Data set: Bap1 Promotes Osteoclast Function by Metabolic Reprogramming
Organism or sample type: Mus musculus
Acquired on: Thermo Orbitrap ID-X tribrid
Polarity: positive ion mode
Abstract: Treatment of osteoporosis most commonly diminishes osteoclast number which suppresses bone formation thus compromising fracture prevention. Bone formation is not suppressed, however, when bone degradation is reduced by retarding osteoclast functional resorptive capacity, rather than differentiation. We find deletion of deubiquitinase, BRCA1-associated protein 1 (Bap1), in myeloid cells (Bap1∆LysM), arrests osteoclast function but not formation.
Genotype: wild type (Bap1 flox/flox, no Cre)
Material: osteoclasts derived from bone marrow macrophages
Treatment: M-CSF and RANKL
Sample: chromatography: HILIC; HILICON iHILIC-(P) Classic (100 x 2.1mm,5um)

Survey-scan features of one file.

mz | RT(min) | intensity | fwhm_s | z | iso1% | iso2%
244.093 | 4.22 | 4.5e5 | 5 | - | - | -
583.309 | 4.22 | 2.5e5 | 9 | 1 | 37 | -
388.129 | 4.24 | 6.5e5 | 7 | 1 | 15 | -
268.104 | 4.27 | 4.7e5 | 7 | - | - | -
133.032 | 4.27 | 3.4e5 | 5 | - | - | -
258.181 | 4.27 | 2.5e5 | 11 | 1 | 11 | -
373.118 | 4.27 | 1.9e5 | 7 | 1 | 11 | -
112.051 | 4.30 | 3.5e6 | 11 | 1 | 3 | -
150.058 | 4.30 | 2.6e6 | 7 | 1 | 4 | -
244.093 | 4.30 | 1.4e6 | 7 | 1 | 9 | -
487.178 | 4.30 | 8.7e5 | 9 | 1 | 17 | 3
468.269 | 4.30 | 3.4e5 | 7 | 2 | 52 | -
458.272 | 4.30 | 2.7e5 | 11 | 1 | 19 | -
104.071 | 4.30 | 2.2e5 | 7 | 1 | 4 | -
112.051 | 4.33 | 3.4e6 | 11 | 1 | 3 | -
401.251 | 4.33 | 7.6e5 | 11 | 1 | 16 | -
430.302 | 4.36 | 4.1e5 | 12 | 1 | 21 | 2
359.265 | 4.36 | 2.3e5 | 12 | 1 | 18 | -
373.244 | 4.39 | 7.8e5 | 11 | 1 | 18 | 2
171.113 | 4.39 | 2.2e5 | 16 | - | - | -
541.371 | 4.42 | 2.6e5 | 11 | 1 | 33 | -
188.071 | 4.45 | 2.3e6 | 9 | 1 | 9 | -
205.097 | 4.45 | 1.3e6 | 9 | 1 | 10 | -
559.356 | 4.45 | 4.1e5 | 11 | 1 | 23 | 4
458.308 | 4.45 | 3.2e5 | 11 | 1 | 22 | -
212.095 | 4.51 | 1.1e6 | 23 | - | - | -
433.114 | 4.51 | 1.1e6 | 9 | 1 | 14 | 4
118.086 | 4.51 | 4.2e5 | 7 | - | - | -
178.107 | 4.51 | 4.0e5 | 7 | 1 | 6 | -
388.129 | 4.51 | 2.0e5 | 9 | 1 | 13 | -
72.081 | 4.54 | 6.7e5 | 7 | - | - | -
212.095 | 4.60 | 1.3e6 | 9 | - | - | -
386.113 | 4.60 | 6.7e5 | 9 | 1 | 11 | 6
118.086 | 4.63 | 9.9e6 | 7 | 1 | 6 | -
72.081 | 4.63 | 3.8e6 | 9 | 1 | 4 | -
247.129 | 4.63 | 3.4e5 | 7 | 1 | 10 | -
70.065 | 4.66 | 8.8e5 | 5 | 1 | 8 | -
742.907 | 4.66 | 3.1e5 | 11 | 2 | 69 | -
583.309 | 4.66 | 1.9e5 | 11 | 1 | 28 | -
116.071 | 4.69 | 1.6e7 | 5 | 1 | 8 | -
244.094 | 4.69 | 3.1e5 | 11 | - | - | -
70.065 | 4.72 | 2.1e6 | 7 | 1 | 3 | -
118.086 | 4.75 | 1.4e6 | 11 | - | - | -
359.102 | 4.75 | 5.8e5 | 9 | 1 | 12 | 4
122.097 | 4.75 | 3.2e5 | 14 | - | - | -
70.065 | 4.78 | 1.8e6 | 11 | 1 | 4 | -
604.385 | 4.78 | 2.0e5 | 11 | 1 | 45 | 10
116.071 | 4.81 | 1.8e7 | 14 | 1 | 7 | -
117.074 | 4.81 | 9.3e5 | 7 | 1 | 3 | -
152.057 | 4.84 | 5.6e6 | 5 | 1 | 5 | -
146.081 | 4.84 | 2.4e5 | 10 | - | - | -
70.065 | 4.87 | 9.7e5 | 7 | - | - | -
425.176 | 4.87 | 1.9e5 | 14 | 1 | 19 | -
567.191 | 4.87 | 1.9e5 | 9 | - | - | -
284.099 | 4.89 | 4.9e6 | 10 | 1 | 9 | 1
212.095 | 4.89 | 1.1e6 | 14 | - | - | -
282.118 | 4.89 | 1.0e6 | 12 | 1 | 12 | -
124.087 | 4.89 | 2.0e5 | 24 | - | - | -
569.293 | 4.92 | 1.3e6 | 10 | 1 | 27 | 3
170.092 | 4.92 | 3.0e5 | 16 | - | - | -
256.081 | 4.92 | 2.2e5 | 12 | 1 | 12 | -
310.113 | 4.95 | 7.0e6 | 12 | 1 | 12 | 1
274.092 | 4.95 | 6.6e6 | 12 | 1 | 12 | 1
488.728 | 4.95 | 3.9e6 | 9 | 2 | 46 | -
292.103 | 4.95 | 3.8e6 | 12 | 1 | 10 | 1
332.095 | 4.95 | 4.5e5 | 14 | 1 | 13 | -
619.219 | 4.95 | 3.5e5 | 9 | 1 | 21 | -
489.303 | 4.95 | 3.1e5 | 10 | 1 | 21 | -
116.071 | 4.98 | 1.8e6 | 7 | - | - | -
92.037 | 4.98 | 6.4e5 | 21 | - | - | -
268.104 | 4.98 | 3.5e5 | 7 | - | - | -
182.081 | 4.98 | 2.2e5 | 9 | - | - | -
136.076 | 5.04 | 7.7e5 | 5 | 1 | 8 | -
91.054 | 5.04 | 5.4e5 | 7 | 1 | 7 | -
165.055 | 5.04 | 4.5e5 | 5 | - | - | -
491.187 | 5.04 | 4.4e5 | 7 | 1 | 25 | -
116.071 | 5.04 | 3.7e5 | 12 | - | - | -
359.240 | 5.04 | 2.0e5 | 28 | 1 | 24 | -
118.065 | 5.07 | 2.9e5 | 9 | - | - | -
119.049 | 5.07 | 2.8e5 | 9 | - | - | -
162.109 | 5.07 | 2.8e5 | 10 | - | - | -
614.387 | 5.07 | 2.6e5 | 10 | 1 | 28 | -
123.044 | 5.07 | 2.6e5 | 12 | 1 | 8 | -
162.112 | 5.10 | 4.3e7 | 10 | 1 | 8 | -
189.123 | 5.10 | 5.9e5 | 10 | 1 | 10 | -
147.022 | 5.10 | 4.2e5 | 10 | - | - | -
183.085 | 5.10 | 2.5e5 | 10 | - | - | -
147.044 | 5.10 | 1.9e5 | 9 | - | - | -
417.246 | 5.13 | 2.0e5 | 10 | 1 | 22 | -
166.053 | 5.15 | 2.8e6 | 7 | 1 | 4 | 4
378.941 | 5.15 | 2.7e5 | 12 | - | - | -
92.037 | 5.18 | 5.6e5 | 9 | - | - | -
160.133 | 5.18 | 2.5e5 | 7 | 1 | 16 | -
284.959 | 5.18 | 1.9e5 | 14 | - | - | -
320.091 | 5.21 | 5.2e5 | 11 | 1 | 13 | 4
268.104 | 5.21 | 3.0e5 | 14 | - | - | -
418.719 | 5.21 | 2.4e5 | 9 | 2 | 38 | -
146.118 | 5.24 | 3.3e6 | 11 | 1 | 6 | -
178.071 | 5.24 | 5.1e5 | 9 | 1 | 5 | -
636.085 | 5.24 | 2.3e5 | 9 | 1 | 20 | -
